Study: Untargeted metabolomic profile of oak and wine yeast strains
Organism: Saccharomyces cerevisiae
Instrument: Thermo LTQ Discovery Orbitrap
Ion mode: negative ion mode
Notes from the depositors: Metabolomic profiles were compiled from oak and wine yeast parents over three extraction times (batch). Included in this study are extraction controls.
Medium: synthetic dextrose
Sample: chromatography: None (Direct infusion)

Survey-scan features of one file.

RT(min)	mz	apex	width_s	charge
0.05	656.587	1.3e5	3	-
0.05	326.594	2.2e5	7	-
0.06	655.437	1.0e5	3	3
0.07	656.263	3.7e5	4	-
0.07	164.083	9.4e4	3	-
0.07	72.916	7.4e4	4	-
0.08	164.050	1.2e5	5	-
0.08	72.901	6.2e4	8	-
0.08	72.936	3.4e4	4	-
0.09	655.525	2.3e5	3	-
0.09	163.942	9.7e4	11	-
0.09	655.280	7.0e4	4	-
0.09	72.871	6.4e4	3	-
0.09	163.885	4.0e4	5	-
0.10	314.864	1.5e5	4	-
0.10	164.057	8.0e4	4	-
0.10	656.691	6.5e4	5	-
0.10	164.106	5.8e4	4	-
0.10	168.991	2.8e4	3	-
0.10	332.847	6.2e4	7	-
0.10	679.514	3.2e4	3	-
0.10	396.962	2.6e4	4	-
0.11	325.184	1.2e5	10	-
0.11	299.259	8.2e4	9	-
0.11	164.065	8.1e4	5	-
0.11	72.894	7.6e4	5	-
0.11	164.086	4.9e4	3	-
0.12	352.833	1.8e5	7	-
0.12	81.953	4.6e4	8	-
0.12	149.046	4.6e4	8	-
0.12	699.632	3.9e4	2	-
0.12	656.743	3.4e4	3	-
0.13	96.960	1.3e7	4	-
0.13	655.407	2.0e5	2	3
0.13	655.468	1.8e5	6	-
0.13	91.040	1.4e5	9	-
0.13	163.934	6.9e4	7	-
0.13	428.818	6.3e4	5	-
0.13	199.170	6.2e4	10	-
0.13	215.033	4.1e4	9	-
0.13	450.799	3.8e4	6	-
0.14	227.202	9.2e5	8	1
0.14	98.956	5.9e5	9	-
0.14	655.603	4.2e5	5	-
0.14	655.762	4.2e5	6	-
0.14	655.625	3.8e5	1	-
0.14	330.851	3.6e5	6	-
0.14	171.139	1.4e5	8	-
0.14	163.971	1.0e5	3	-
0.14	163.905	9.9e4	3	-
0.14	102.056	9.4e4	9	-
0.14	163.893	8.3e4	7	-
0.14	97.960	7.9e4	8	-
0.14	265.148	6.0e4	10	-
0.14	163.966	5.7e4	5	-
0.14	72.843	5.0e4	7	-
0.14	339.200	5.0e4	10	-
0.14	72.838	4.9e4	5	-
0.14	72.846	4.7e4	13	-
0.14	72.837	4.3e4	4	-
0.14	72.840	4.1e4	12	-
0.14	72.822	3.1e4	5	-
0.14	96.960	1.3e7	5	-
0.14	194.928	2.7e6	7	-
0.14	216.909	4.5e5	8	-
0.14	311.168	1.4e5	10	-
0.14	234.883	1.1e5	8	-
0.14	163.985	1.1e5	6	-
0.14	297.153	7.3e4	5	-
0.14	292.895	5.9e4	6	-
0.14	195.689	5.5e4	10	-
0.14	282.252	5.2e4	7	-
0.14	88.041	4.7e4	9	-
0.14	195.927	4.4e4	3	-
0.14	297.242	3.9e4	4	-
0.15	79.958	1.4e6	7	-
0.15	655.690	3.1e5	6	3
0.15	196.923	2.2e5	6	-
0.15	326.577	1.9e5	10	-
0.15	655.378	1.0e5	5	-
0.15	253.217	9.7e4	8	-
0.15	326.560	7.2e4	9	-
0.15	72.834	5.0e4	9	-
0.15	655.088	4.7e4	3	-
0.15	314.877	3.4e4	6	-
0.15	571.286	3.2e4	8	-
0.15	72.831	2.8e4	5	-
0.16	655.899	3.9e5	3	-
0.16	466.773	1.4e5	6	-
0.16	271.228	1.3e5	8	-
0.16	98.965	9.9e4	8	-
0.16	164.038	9.5e4	14	-
0.16	488.755	8.3e4	7	-
0.16	506.726	6.0e4	6	-
0.16	163.950	6.0e4	9	-
0.17	504.729	1.6e5	6	-
0.17	656.337	1.3e5	3	-
0.17	655.347	7.7e4	3	-
0.17	233.883	4.9e4	6	-
0.17	196.932	4.6e4	7	-
0.17	72.811	2.4e4	4	-
0.18	368.807	5.8e5	7	-
0.18	281.248	2.2e5	8	-
0.18	119.035	1.9e5	13	-
0.18	370.803	1.2e5	7	-
0.18	164.006	8.4e4	9	-
0.18	655.233	7.3e4	5	-
0.18	72.866	6.2e4	4	-
0.18	116.072	4.2e4	9	-
0.18	118.051	3.7e4	5	-
0.18	326.188	2.6e4	5	-
0.18	96.960	1.1e7	4	-
0.18	232.883	2.9e6	8	-
0.18	89.025	5.2e5	13	-
0.18	656.079	3.6e5	3	-
0.18	71.014	2.7e5	15	-
0.18	656.180	2.5e5	3	-
0.18	59.014	1.7e5	12	-
0.18	234.878	1.6e5	7	-
0.18	656.382	1.0e5	3	-
0.18	130.087	5.4e4	5	-
0.18	452.899	5.3e4	6	-
0.18	118.942	2.7e4	4	-
0.19	194.937	7.2e5	6	-
0.19	655.861	4.3e5	9	-
0.19	314.979	2.5e5	12	1
0.19	450.902	2.0e5	8	-
0.19	326.601	1.9e5	4	-
0.19	270.839	1.8e5	7	-
0.19	163.980	1.2e5	3	-
0.19	87.009	9.6e4	12	-
0.19	326.611	8.7e4	8	-
0.19	72.857	6.9e4	5	-
0.19	216.919	5.5e4	6	-
0.19	306.076	5.4e4	7	-
0.19	131.035	5.3e4	16	-
0.19	178.963	5.1e4	5	-
0.19	72.851	5.0e4	4	-
0.19	72.868	5.0e4	10	-
0.20	277.023	6.7e5	6	-
0.20	655.823	4.4e5	5	-
0.20	655.663	3.1e5	2	-
0.20	655.621	2.9e5	3	-
0.20	224.948	1.7e5	11	-
0.20	163.954	1.2e5	7	-
0.20	206.937	1.1e5	10	-
0.20	163.910	1.1e5	5	-
0.20	72.873	9.6e4	3	-
0.20	163.968	9.2e4	2	-
0.20	406.762	6.6e4	7	-
0.20	679.576	5.9e4	3	-
0.21	655.782	4.4e5	5	-
0.21	655.537	3.3e5	2	1
0.21	495.042	2.6e5	10	1
0.21	655.570	1.2e5	7	-
0.21	163.930	6.8e4	4	-
0.21	434.928	5.4e4	6	-
0.22	656.293	4.5e5	4	-
0.22	655.590	1.2e5	6	1
0.22	280.985	6.0e4	8	-
0.22	179.056	6.2e5	15	-
0.22	656.165	4.7e5	4	-
0.22	656.200	4.0e5	4	-
0.22	254.958	1.1e5	12	-
0.22	164.048	9.2e4	4	-
0.22	326.562	6.3e4	13	-
0.22	532.997	4.7e4	7	-
0.23	277.033	5.5e5	7	1
0.23	146.046	3.6e5	11	-
0.23	656.237	2.9e5	5	-
0.23	134.916	2.4e5	11	-
0.23	132.030	8.2e4	6	-
0.23	244.893	5.8e4	10	-
0.23	72.935	4.6e4	5	-
0.23	278.027	4.1e4	4	-
0.23	254.865	4.0e4	5	-
0.23	281.969	3.1e4	7	-
0.24	655.914	4.1e5	4	-
0.24	78.959	1.4e5	13	-
0.24	156.991	1.3e5	8	-
0.24	232.902	5.5e4	13	-
0.24	195.697	5.3e4	8	-
0.24	488.858	3.7e4	4	-
0.24	308.198	2.8e4	2	-
0.24	75.009	2.7e4	4	-
0.25	359.119	3.6e5	8	1
0.25	655.890	3.2e5	2	-
0.25	163.995	1.3e5	6	-
0.25	194.947	1.2e5	9	-
0.25	325.125	1.2e5	5	-
0.25	168.991	9.4e4	9	-
0.25	164.067	6.3e4	6	-
0.25	163.996	6.2e4	2	-
0.25	308.795	5.7e4	7	-
0.25	174.089	4.8e4	14	-
0.25	326.108	3.7e4	3	-
0.25	224.957	3.6e4	5	-
0.25	183.018	3.5e4	6	-
0.26	656.129	3.9e5	3	-
0.26	656.030	2.9e5	5	-
